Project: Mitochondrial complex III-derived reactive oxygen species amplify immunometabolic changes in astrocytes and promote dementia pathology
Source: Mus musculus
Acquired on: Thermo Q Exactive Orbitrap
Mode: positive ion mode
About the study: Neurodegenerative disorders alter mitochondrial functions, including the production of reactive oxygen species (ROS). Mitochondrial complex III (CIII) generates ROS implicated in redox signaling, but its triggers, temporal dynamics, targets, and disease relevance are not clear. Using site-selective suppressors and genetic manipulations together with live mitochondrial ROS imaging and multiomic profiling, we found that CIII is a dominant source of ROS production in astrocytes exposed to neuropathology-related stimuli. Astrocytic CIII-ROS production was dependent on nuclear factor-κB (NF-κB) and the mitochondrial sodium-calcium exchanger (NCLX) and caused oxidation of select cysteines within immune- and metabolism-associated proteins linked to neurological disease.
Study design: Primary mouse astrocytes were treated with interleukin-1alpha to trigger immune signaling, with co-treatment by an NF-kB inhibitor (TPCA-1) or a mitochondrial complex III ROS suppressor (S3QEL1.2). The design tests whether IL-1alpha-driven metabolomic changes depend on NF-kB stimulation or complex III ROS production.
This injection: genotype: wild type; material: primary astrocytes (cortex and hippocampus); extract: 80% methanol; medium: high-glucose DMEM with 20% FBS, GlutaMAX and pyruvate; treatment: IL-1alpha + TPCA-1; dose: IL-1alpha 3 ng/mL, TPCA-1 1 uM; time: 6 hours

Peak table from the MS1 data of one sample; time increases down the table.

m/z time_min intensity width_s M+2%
76.076 10.52 3.6e5 11 -
289.040 10.52 2.1e5 13 -
154.980 10.52 2.1e5 29 -
80.049 10.52 1.4e5 11 -
152.983 10.54 2.8e5 28 -
505.047 10.54 2.5e5 21 -
229.066 10.54 1.8e5 12 -
79.671 10.54 6.8e4 21 -
79.228 10.56 3.8e5 22 -
874.072 10.56 3.5e5 13 -
128.070 10.56 3.5e5 73 -
79.006 10.56 3.0e5 22 -
74.023 10.56 2.9e5 9 -
75.031 10.56 2.5e5 12 -
152.031 10.56 2.0e5 7 -
84.041 10.56 1.1e5 18 -
233.113 10.57 3.5e5 21 -
609.055 10.57 3.1e5 8 -
130.061 10.57 2.8e5 12 -
876.068 10.57 2.6e5 11 -
172.073 10.57 2.6e5 14 -
79.005 10.57 1.3e5 24 -
549.064 10.57 1.2e5 16 -
294.060 10.57 9.0e4 9 -
870.077 10.57 8.4e4 21 -
553.557 10.57 8.1e4 8 -
79.894 10.57 6.0e4 15 -
872.075 10.59 3.9e5 6 -
495.061 10.59 3.5e5 16 -
151.047 10.59 2.8e5 12 -
86.060 10.59 2.8e5 32 -
606.060 10.59 2.7e5 7 -
420.014 10.59 2.0e5 12 -
871.077 10.59 1.7e5 11 -
397.044 10.59 1.6e5 12 -
452.043 10.59 1.5e5 7 -
85.028 10.59 1.5e5 15 -
78.784 10.59 1.3e5 9 -
332.095 10.59 9.0e4 11 -
246.976 10.59 8.4e4 11 -
605.061 10.61 3.5e5 25 -
87.044 10.61 2.4e5 16 -
259.113 10.61 2.2e5 7 -
418.193 10.61 1.3e5 12 -
84.081 10.63 1.4e5 40 -
195.010 10.63 1.1e5 11 -
198.003 10.65 1.7e5 24 -
447.050 10.65 1.4e5 21 -
311.548 10.65 1.1e5 9 -
420.549 10.65 1.1e5 9 -
715.562 10.65 9.8e4 16 -
130.037 10.65 8.7e4 13 -
94.045 10.67 1.2e5 18 -
126.895 10.67 3.6e4 7 -
198.965 10.69 1.7e5 13 -
319.132 10.69 1.4e5 14 -
105.074 10.69 1.3e5 25 -
418.552 10.69 1.1e5 21 -
197.007 10.71 7.2e4 5 -
179.074 10.71 7.0e4 19 -
258.117 10.73 8.3e4 17 -
229.227 10.73 8.2e4 8 -
133.105 10.73 5.2e4 18 -
116.034 10.75 1.6e5 13 -
168.043 10.75 1.5e5 12 -
124.059 10.75 1.5e5 27 -
542.068 10.75 1.2e5 9 -
546.026 10.75 7.0e4 5 -
157.060 10.75 6.9e4 14 -
120.056 10.75 5.2e4 6 -
139.086 10.75 4.9e4 7 -
182.033 10.77 3.4e5 31 -
87.055 10.77 2.1e5 12 -
200.962 10.77 1.4e5 11 -
708.077 10.77 1.3e5 11 -
364.059 10.77 1.2e5 7 -
343.546 10.77 1.1e5 11 -
564.036 10.77 6.8e4 8 -
675.101 10.79 2.7e5 6 -
73.789 10.79 1.3e5 12 -
175.012 10.79 1.1e5 7 -
686.592 10.79 9.8e4 4 -
221.088 10.79 9.2e4 7 -
94.052 10.79 7.6e4 6 -
371.550 10.79 7.2e4 8 -
168.076 10.79 6.8e4 24 -
172.096 10.79 5.7e4 14 -
102.091 10.79 5.1e4 8 -
180.086 10.81 4.3e5 13 -
199.056 10.81 3.8e5 12 -
214.067 10.81 2.0e5 14 -
180.061 10.81 1.6e5 9 -
342.139 10.81 1.5e5 8 -
302.070 10.81 1.2e5 15 -
364.120 10.81 1.1e5 5 -
143.081 10.81 1.0e5 23 -
136.076 10.81 8.9e4 8 -
240.142 10.81 6.9e4 15 -
142.086 10.81 6.0e4 7 -
73.788 10.81 5.9e4 13 -
146.045 10.83 3.2e5 12 -
320.090 10.83 3.1e5 11 -
390.050 10.83 2.4e5 8 -
288.105 10.83 2.3e5 12 -
413.102 10.83 2.2e5 9 -
204.134 10.83 2.1e5 14 -
76.041 10.83 1.8e5 7 -
313.064 10.83 1.8e5 7 -
198.097 10.83 1.5e5 9 -
80.948 10.83 1.2e5 12 -
78.043 10.83 1.1e5 9 -
325.112 10.83 1.0e5 17 -
462.059 10.83 1.0e5 8 -
77.036 10.83 9.6e4 8 -
201.054 10.83 9.6e4 9 -
145.061 10.83 9.5e4 11 -
350.101 10.83 9.0e4 12 -
237.012 10.83 8.2e4 7 -
274.009 10.83 8.1e4 7 -
140.010 10.83 7.0e4 9 -
112.050 10.83 6.9e4 11 -
150.112 10.83 5.6e4 9 -
122.070 10.83 5.4e4 15 -
155.042 10.85 3.6e5 12 -
182.081 10.85 2.9e5 9 -
156.070 10.85 2.3e5 9 -
320.036 10.85 2.1e5 11 -
150.058 10.85 1.8e5 13 -
323.144 10.85 1.7e5 12 -
298.053 10.85 1.6e5 8 -
189.087 10.85 1.6e5 13 -
246.156 10.85 1.4e5 14 -
273.107 10.85 1.4e5 13 -
265.069 10.85 1.3e5 14 -
162.112 10.85 1.3e5 8 -
342.072 10.85 1.3e5 7 -
879.170 10.85 1.2e5 9 -
335.046 10.85 9.9e4 6 -
181.108 10.85 8.6e4 12 -
128.107 10.85 7.8e4 11 -
346.124 10.85 7.3e4 6 -
210.087 10.87 2.1e5 13 -
228.111 10.87 1.6e5 17 -
901.150 10.87 1.5e5 7 -
203.052 10.87 1.3e5 9 -
99.055 10.87 1.2e5 25 -
172.060 10.87 1.1e5 8 -
119.058 10.87 1.1e5 7 -
210.022 10.87 9.9e4 7 -
176.092 10.87 7.4e4 15 -
185.092 10.87 7.3e4 9 -
237.196 10.87 6.5e4 21 -
156.066 10.87 5.4e4 12 -
453.087 10.89 2.4e5 8 -
244.078 10.89 2.3e5 11 -
220.063 10.89 1.9e5 9 -
289.048 10.89 1.7e5 14 -
142.948 10.89 1.4e5 18 -
173.021 10.89 1.4e5 9 -
122.027 10.89 1.2e5 14 -
148.096 10.89 1.2e5 28 -
288.118 10.89 1.1e5 13 -
172.071 10.89 1.1e5 11 -
295.113 10.89 1.0e5 8 -
266.059 10.89 1.0e5 5 -
231.064 10.89 9.4e4 9 -
361.153 10.89 9.4e4 8 -
276.000 10.89 8.9e4 12 -
210.072 10.89 7.3e4 11 -
77.281 10.89 6.4e4 6 -
341.101 10.89 6.3e4 9 -
145.097 10.89 6.0e4 26 -
418.192 10.91 3.9e5 11 -
105.042 10.91 2.8e5 19 -
147.112 10.91 2.7e5 12 -
475.083 10.91 1.9e5 9 -
156.082 10.91 1.8e5 15 -
441.051 10.91 1.4e5 7 -
387.051 10.91 1.1e5 7 -
161.128 10.91 1.1e5 12 -
139.050 10.91 1.1e5 26 -
463.033 10.91 9.5e4 6 -
241.154 10.91 9.5e4 13 -
141.066 10.91 9.3e4 20 -
158.165 10.91 9.3e4 17 -
272.171 10.91 8.9e4 11 -
814.685 10.91 7.3e4 8 -
213.094 10.91 5.3e4 18 -
165.047 10.91 3.3e4 14 -
190.107 10.93 3.7e5 18 -
154.044 10.93 3.3e5 415 -
448.117 10.93 3.2e5 8 -
365.057 10.93 2.5e5 11 -
128.032 10.93 2.0e5 7 -
470.099 10.93 1.9e5 8 -
244.092 10.93 1.6e5 9 -
204.086 10.93 1.2e5 19 -
294.040 10.93 1.2e5 12 -
786.598 10.93 1.1e5 15 -
311.123 10.93 1.1e5 7 -
440.174 10.93 1.0e5 7 -
205.022 10.93 1.0e5 8 -
448.165 10.93 1.0e5 9 -
217.060 10.93 9.8e4 11 -
362.083 10.93 8.9e4 12 -
165.987 10.93 8.4e4 5 -
733.555 10.93 7.9e4 12 -
216.086 10.93 7.8e4 11 -
230.139 10.93 6.6e4 8 -
257.041 10.93 6.6e4 5 -
157.074 10.95 4.2e5 14 -
72.081 10.95 4.1e5 15 -
306.061 10.95 3.8e5 9 -
360.086 10.95 3.6e5 6 -
252.107 10.95 3.6e5 18 -
255.043 10.95 3.3e5 9 -
761.587 10.95 3.2e5 17 -
381.078 10.95 3.1e5 9 -
170.092 10.95 2.8e5 19 -
378.115 10.95 2.6e5 11 -
349.117 10.95 2.5e5 17 -
188.040 10.95 2.5e5 13 -
184.027 10.95 2.1e5 8 -
261.144 10.95 1.9e5 11 -
382.067 10.95 1.7e5 7 -
810.598 10.95 1.7e5 19 -
385.128 10.95 1.5e5 14 -
112.087 10.95 1.3e5 14 -
362.101 10.95 1.2e5 9 -
263.073 10.95 1.2e5 9 -
191.040 10.95 1.1e5 5 -
568.184 10.95 1.1e5 12 -
345.126 10.95 1.1e5 12 -
296.070 10.95 1.1e5 10 -
277.038 10.95 1.0e5 7 -
106.086 10.95 1.0e5 17 -
106.058 10.95 9.7e4 5 -
115.086 10.95 9.6e4 15 -
184.045 10.95 8.9e4 8 -
106.057 10.95 8.7e4 8 -
492.081 10.95 8.6e4 7 -
126.066 10.95 7.3e4 18 -
289.004 10.95 6.2e4 6 -
206.102 10.95 6.0e4 10 -
812.612 10.95 5.6e4 11 -
188.091 10.95 3.3e4 8 -
234.077 10.97 4.0e5 11 -
218.150 10.97 3.1e5 11 -
294.061 10.97 2.8e5 7 -
146.165 10.97 2.6e5 24 -
177.100 10.97 2.4e5 10 -
229.067 10.97 1.7e5 17 -
178.058 10.97 1.5e5 12 -
735.571 10.97 1.4e5 93 -
151.047 10.97 1.2e5 6 -
133.097 10.97 1.1e5 8 -
130.097 10.97 1.0e5 8 -
215.114 10.97 1.0e5 6 -
276.166 10.97 1.0e5 6 -
353.020 10.97 1.0e5 5 -
400.097 10.97 8.4e4 5 -
112.050 10.97 6.9e4 8 -
235.059 10.97 6.9e4 11 -
113.071 10.99 3.3e5 11 -
185.032 10.99 3.3e5 11 -
250.051 10.99 1.9e5 9 -
788.614 10.99 1.8e5 17 -
142.122 10.99 1.7e5 423 -
160.060 10.99 1.6e5 13 -
200.103 10.99 1.3e5 10 -
220.081 10.99 1.1e5 13 -
782.567 10.99 9.8e4 11 -
332.192 10.99 5.8e4 8 -
102.066 10.99 3.4e4 13 -
758.567 10.99 3.4e4 6 -
263.049 11.01 3.9e5 11 -
340.027 11.01 3.8e5 7 -
199.144 11.01 3.5e5 13 -
421.110 11.01 3.2e5 7 -
290.084 11.01 1.7e5 11 -
86.096 11.01 1.5e5 27 -
416.127 11.01 1.3e5 7 -
732.552 11.01 1.3e5 14 -
276.047 11.01 1.1e5 7 -
256.092 11.01 1.1e5 6 -
443.092 11.01 1.0e5 6 -
787.601 11.01 7.0e4 13 -
158.096 11.01 6.6e4 17 -
167.081 11.01 6.0e4 20 -
112.076 11.01 3.4e4 27 -
259.113 11.03 3.6e5 18 -
146.980 11.03 2.7e5 8 -
425.044 11.03 1.3e5 18 -
270.148 11.03 1.2e5 12 -
304.032 11.03 1.0e5 7 -
326.013 11.03 9.5e4 5 -
438.108 11.03 8.7e4 8 -
195.088 11.03 7.4e4 25 -
352.123 11.03 5.2e4 8 -
311.084 11.05 3.2e5 10 22
381.150 11.05 2.1e5 8 -
98.984 11.05 1.6e5 6 -
346.570 11.05 1.2e5 5 -
333.079 11.05 1.2e5 6 -
494.151 11.05 1.0e5 6 -
409.061 11.05 1.0e5 6 -
165.113 11.05 9.8e4 13 -
410.179 11.05 8.2e4 5 -
548.171 11.05 8.2e4 8 -
443.139 11.05 6.3e4 6 -
202.107 11.05 6.0e4 10 -
768.552 11.05 5.0e4 6 -
172.152 11.05 4.1e4 8 -
348.070 11.07 4.2e5 14 -
359.168 11.07 2.8e5 8 -
352.111 11.07 1.7e5 10 -
441.175 11.07 1.6e5 11 -
316.574 11.07 1.1e5 4 -
224.576 11.07 6.6e4 5 -
297.588 11.09 1.8e5 8 -
339.142 11.09 1.6e5 7 -
215.571 11.09 1.6e5 7 -
335.579 11.09 1.4e5 6 -
325.579 11.09 1.1e5 5 -
424.195 11.09 9.5e4 4 -
487.098 11.09 9.3e4 13 -
358.185 11.09 8.4e4 5 -
71.073 11.09 8.0e4 13 -
398.179 11.09 7.7e4 7 -
127.050 11.09 3.5e4 26 -
373.321 11.09 3.3e4 14 -
347.156 11.11 2.0e5 19 -
140.011 11.11 1.7e5 17 -
531.136 11.11 1.6e5 8 -
283.045 11.11 1.4e5 10 -
451.124 11.11 1.3e5 5 -
578.226 11.11 9.9e4 5 -
417.112 11.11 9.8e4 7 -
297.581 11.11 8.3e4 8 -
425.085 11.11 4.1e4 10 -
150.112 11.11 3.9e4 12 -
98.984 11.13 2.8e5 7 -
166.026 11.13 2.5e5 16 -
86.096 11.13 1.7e5 7 -
91.783 11.13 1.4e5 8 -
535.120 11.13 1.4e5 11 -
210.100 11.13 1.2e5 23 -
469.656 11.13 1.2e5 6 -
377.150 11.13 9.8e4 6 -
301.152 11.13 4.5e4 5 -
285.042 11.13 4.2e4 6 -
307.090 11.15 1.6e5 12 -
197.165 11.15 1.5e5 401 -
124.024 11.15 1.5e5 86 -
531.665 11.15 9.0e4 4 -
266.063 11.15 8.6e4 8 -
247.166 11.17 3.5e5 221 -
696.198 11.17 2.3e5 11 -
529.112 11.17 1.1e5 12 -
440.132 11.17 9.1e4 7 -
542.656 11.17 8.3e4 8 -
80.973 11.17 3.8e4 8 -
137.065 11.17 3.3e4 15 -
84.044 11.19 2.4e5 7 -
176.139 11.19 1.3e5 33 -
674.221 11.19 1.1e5 6 -
459.184 11.19 1.0e5 7 -
718.177 11.19 9.1e4 7 -
399.074 11.19 8.0e4 11 -
604.666 11.19 8.0e4 6 -
227.060 11.19 7.9e4 14 -
89.060 11.19 7.3e4 15 -
402.163 11.19 4.2e4 5 -
433.113 11.21 2.0e5 12 -
820.215 11.23 2.0e5 10 -
798.240 11.23 2.0e5 10 -
493.151 11.23 1.4e5 12 -
184.046 11.23 1.2e5 24 -
102.091 11.23 6.7e4 10 -
178.123 11.23 5.6e4 11 -
161.092 11.23 3.1e4 12 -
366.144 11.25 2.2e5 12 -
307.101 11.25 1.9e5 19 -
291.064 11.25 1.0e5 12 -
162.021 11.25 9.9e4 8 -
551.123 11.25 6.3e4 8 -
168.066 11.25 6.0e4 6 -
203.183 11.25 4.6e4 11 -
493.164 11.25 4.3e4 7 -
450.157 11.27 1.4e5 15 -
218.113 11.27 1.3e5 15 -
703.573 11.27 1.2e5 44 -
366.096 11.27 1.2e5 13 -
557.131 11.27 9.2e4 8 -
151.096 11.27 9.2e4 52 -
371.086 11.27 8.4e4 7 -
520.181 11.27 5.7e4 13 -
263.159 11.27 5.5e4 8 -
275.110 11.27 5.3e4 8 -
393.068 11.27 3.2e4 7 -
